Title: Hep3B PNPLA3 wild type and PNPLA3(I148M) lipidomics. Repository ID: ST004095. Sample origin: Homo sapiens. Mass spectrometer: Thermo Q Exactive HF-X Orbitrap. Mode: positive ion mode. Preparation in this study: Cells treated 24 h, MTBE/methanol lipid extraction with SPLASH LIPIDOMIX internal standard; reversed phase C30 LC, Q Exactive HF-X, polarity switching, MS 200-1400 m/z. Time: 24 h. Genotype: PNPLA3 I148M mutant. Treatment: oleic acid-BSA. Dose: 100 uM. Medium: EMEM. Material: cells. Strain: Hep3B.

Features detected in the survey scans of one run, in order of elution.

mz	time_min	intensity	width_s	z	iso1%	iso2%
840.6470	14.78	8.8e6	25	1	54	16
686.5728	14.78	4.9e6	6	1	49	-
707.4994	14.78	1.8e6	5	1	63	-
988.7294	14.78	1.1e6	11	1	67	23
730.6611	14.78	7.9e5	21	-	-	-
341.3049	14.78	7.0e5	6	-	-	-
691.5273	14.80	3.3e6	6	1	54	-
788.6615	14.80	1.3e6	12	-	-	-
862.6290	14.80	7.9e5	20	1	75	-
480.5141	14.81	7.5e5	9	-	-	-
729.6612	14.84	2.0e6	22	-	-	-
725.6870	14.84	6.6e5	19	1	54	-
734.6057	14.85	9.4e5	27	-	-	-
1175.8135	14.87	8.9e5	7	1	87	38
780.5905	14.87	8.4e5	7	1	51	-
1028.9161	14.87	7.8e5	24	-	-	-
1151.8141	14.88	8.6e6	7	1	67	26
1156.7695	14.88	5.4e6	7	1	66	25
723.6016	14.88	4.0e6	26	1	49	17
630.6182	14.88	2.5e6	7	1	51	-
1116.7758	14.88	2.2e6	6	1	66	27
1005.8559	14.88	1.4e6	25	1	66	25
632.5979	14.88	5.9e5	13	1	33	-
693.5429	14.90	7.6e6	6	1	54	12
709.5171	14.90	2.9e6	5	1	42	16
671.5608	14.90	2.1e6	6	1	41	-
707.6054	14.90	1.7e6	24	1	49	-
831.6948	14.90	1.5e6	15	-	-	-
760.6188	14.90	7.2e5	21	-	-	-
648.6281	14.90	7.0e5	6	-	-	-
1390.1129	14.93	5.8e5	5	1	106	-
796.6664	14.95	8.3e5	7	1	60	-
832.6983	14.95	8.2e5	15	1	29	-
271.1515	14.95	7.5e5	23	-	-	-
735.5324	14.96	6.6e6	6	1	51	19
697.5767	14.96	3.8e6	6	1	57	-
745.6561	14.96	3.7e6	23	-	-	-
761.6510	14.96	2.9e6	17	-	-	-
741.6141	14.96	2.5e6	5	1	46	-
415.3204	14.96	1.3e6	9	-	-	-
828.6922	14.96	1.2e6	7	-	-	-
1416.1280	14.96	1.0e6	5	1	92	62
1027.9132	14.96	9.1e5	28	-	-	-
821.6517	14.97	1.2e6	10	-	-	-
352.2457	14.97	7.8e5	48	-	-	-
227.0703	14.99	1.5e6	220	-	-	-
1314.0808	14.99	1.1e6	5	1	84	51
1484.9197	15.00	1.4e6	6	1	92	38
794.5673	15.00	7.6e5	9	1	57	-
631.5657	15.00	7.0e5	10	-	-	-
1354.8941	15.02	1.3e6	6	1	60	60
822.6360	15.04	2.6e6	18	1	49	-
1337.8672	15.04	2.0e6	6	1	80	47
762.6551	15.04	1.2e6	15	-	-	-
764.6401	15.04	8.3e5	13	1	50	-
1186.0180	15.05	7.5e6	7	1	71	39
591.4956	15.05	5.4e6	5	1	45	10
607.4701	15.05	1.4e6	5	1	45	-
1160.0026	15.05	9.9e5	5	1	91	-
876.7999	15.05	9.1e5	4	1	59	-
902.8174	15.05	8.4e5	7	1	51	-
1201.9923	15.05	7.2e5	4	1	61	-
586.5402	15.07	7.6e6	6	1	42	7
824.6149	15.07	7.0e6	8	1	54	22
551.5030	15.07	4.6e6	6	1	38	6
1281.8406	15.07	4.1e6	6	1	74	28
1228.0084	15.07	1.5e6	8	1	87	51
1150.7828	15.07	1.3e6	6	1	61	42
848.6130	15.07	9.8e5	9	1	57	-
1181.0627	15.08	3.8e6	5	1	82	36
614.4837	15.08	2.0e6	312	-	-	-
540.4470	15.08	1.2e6	295	-	-	-
829.6820	15.08	1.1e6	7	1	46	-
604.6004	15.08	8.7e5	8	-	-	-
668.5826	15.08	6.3e5	5	-	-	-
688.5868	15.10	5.5e6	6	1	45	14
595.5295	15.10	4.2e6	7	1	46	-
1125.7981	15.10	3.0e6	6	1	65	24
1130.7528	15.10	1.5e6	8	1	73	31
1160.8027	15.10	8.0e5	9	1	90	-
671.5606	15.10	6.4e5	5	1	68	-
617.0107	15.10	6.1e5	4	-	-	-
658.5099	15.11	1.9e6	303	-	-	-
680.4811	15.11	1.7e6	22	1	55	-
679.4814	15.11	1.6e6	7	-	-	-
1254.0231	15.11	1.3e6	6	1	83	51
723.5101	15.11	9.4e5	15	-	-	-
1090.7615	15.11	7.4e5	8	1	103	-
570.4575	15.13	2.2e6	347	-	-	-
482.4050	15.13	1.5e6	320	-	-	-
367.3206	15.13	1.3e6	16	-	-	-
676.5873	15.13	7.6e5	7	-	-	-
791.5613	15.13	5.8e5	30	-	-	-
313.3211	15.14	1.3e6	59	-	-	-
638.8683	15.14	6.0e5	6	-	-	-
644.3284	15.14	5.8e5	6	-	-	-
265.2525	15.16	2.8e6	8	1	24	-
247.2417	15.16	9.1e5	9	-	-	-
663.4533	15.17	3.9e6	16	1	57	18
214.3503	15.17	1.3e6	12	-	-	-
571.4609	15.17	8.2e5	261	-	-	-
689.5210	15.17	7.0e5	12	-	-	-
341.1230	15.17	6.7e5	7	-	-	-
705.4970	15.19	2.1e6	8	1	56	-
643.3139	15.19	1.3e6	8	-	-	-
633.8819	15.19	1.2e6	8	-	-	-
711.5139	15.19	1.2e6	9	1	49	-
700.6063	15.19	9.9e5	57	-	-	-
719.6496	15.19	9.8e5	68	-	-	-
337.4697	15.19	6.7e5	10	-	-	-
483.4085	15.19	5.8e5	12	-	-	-
1283.1113	15.20	3.2e6	5	1	87	59
985.8816	15.20	2.4e6	132	-	-	-
1280.0392	15.20	2.3e6	7	1	78	41
627.5329	15.20	2.0e6	5	1	43	-
287.2367	15.20	1.6e6	5	-	-	-
694.5981	15.20	1.1e6	10	1	57	-
850.6310	15.20	1.0e6	14	-	-	-
214.3539	15.20	9.0e5	9	-	-	-
994.7164	15.20	8.6e5	5	-	-	-
369.3514	15.20	8.4e5	53	-	-	-
239.1488	15.20	6.5e5	18	-	-	-
756.5895	15.20	5.7e5	12	-	-	-
798.6002	15.22	6.6e6	6	1	50	13
972.7344	15.22	5.7e6	6	1	66	23
361.2735	15.22	3.6e6	5	1	22	-
274.2739	15.22	2.9e6	58	1	23	-
704.5572	15.22	1.7e6	7	1	48	-
269.2261	15.22	8.8e5	6	-	-	-
630.6187	15.22	8.6e5	5	-	-	-
537.5354	15.22	7.6e5	78	-	-	-
683.5009	15.23	7.4e6	6	1	47	14
1288.0650	15.23	5.5e6	6	1	85	42
803.6351	15.23	3.4e6	33	1	24	8
836.6152	15.23	1.9e6	9	-	-	-
806.6057	15.23	1.0e6	9	1	52	-
311.2579	15.23	6.8e5	12	-	-	-
838.6277	15.23	6.2e5	11	1	50	-
730.5743	15.25	4.1e6	8	1	43	-
846.6375	15.25	2.8e6	21	1	57	-
866.6630	15.25	1.8e6	32	1	52	-
552.5714	15.25	1.4e6	6	1	48	-
672.5256	15.25	8.4e5	253	-	-	-
1312.0645	15.25	7.8e5	4	1	91	59
463.4479	15.25	6.6e5	6	-	-	-
826.6802	15.26	2.3e6	8	1	52	-
808.6658	15.26	8.6e5	5	1	62	-
892.6799	15.26	7.2e5	18	1	58	-
632.5978	15.26	6.6e5	6	-	-	-
688.5872	15.29	2.1e6	7	-	-	-
693.5432	15.31	1.9e6	6	1	46	12
709.5181	15.31	8.4e5	6	1	48	-
740.6187	15.31	6.9e5	6	1	62	-
822.5992	15.31	6.2e5	11	-	-	-
707.4913	15.31	6.0e5	29	-	-	-
828.6477	15.32	1.9e6	23	1	48	-
825.6881	15.32	1.5e6	20	-	-	-
271.1516	15.34	9.6e5	24	-	-	-
1485.9521	15.34	7.5e5	6	1	76	47
745.6565	15.35	5.2e6	24	1	42	12
707.6061	15.35	1.8e6	26	-	-	-
749.6070	15.35	8.8e5	6	1	57	-
217.1046	15.35	6.5e5	27	-	-	-
773.6543	15.37	8.4e6	21	1	52	-
777.6195	15.37	1.2e6	24	1	27	-
1028.9170	15.37	9.7e5	25	1	42	-
744.6482	15.37	7.3e5	6	-	-	-
669.5431	15.40	3.7e6	9	1	51	15
664.5876	15.40	3.5e6	9	-	-	-
780.5903	15.42	8.1e6	7	1	48	13
1134.7879	15.42	3.1e6	6	1	75	57
946.7191	15.42	1.9e6	6	1	56	19
685.5172	15.42	1.3e6	9	1	58	20
668.6171	15.42	1.2e6	70	-	-	-
1151.8149	15.42	8.1e5	6	1	74	58
810.5992	15.43	2.1e6	19	-	-	-
775.6603	15.43	1.1e6	20	-	-	-
1156.7705	15.43	6.0e5	6	1	51	58
620.5978	15.45	8.2e6	6	1	44	10
642.5796	15.45	7.5e6	7	1	43	10
602.5872	15.45	7.3e6	6	1	43	11
1265.8464	15.45	3.3e6	6	1	75	27
729.6603	15.45	2.3e6	26	1	40	10
664.6355	15.45	2.3e6	6	-	-	-
1325.8675	15.45	1.2e6	6	1	74	36
725.6874	15.45	9.1e5	24	-	-	-
1342.8950	15.45	7.9e5	6	1	68	32
658.5535	15.45	7.2e5	6	1	36	-
1282.8730	15.45	6.9e5	6	1	80	-
634.6133	15.46	1.6e6	6	1	46	-
656.5951	15.46	8.1e5	7	-	-	-
1287.8273	15.46	6.8e5	6	1	70	34
806.6070	15.48	1.1e6	9	1	52	-
850.6267	15.48	6.3e5	8	-	-	-
578.5874	15.49	3.0e6	7	1	46	9
772.6204	15.49	2.7e6	28	-	-	-
892.6541	15.49	7.3e5	6	-	-	-
600.5696	15.49	7.1e5	6	1	42	-
616.5641	15.51	3.3e6	6	1	38	7
647.4591	15.51	1.1e6	11	1	62	-
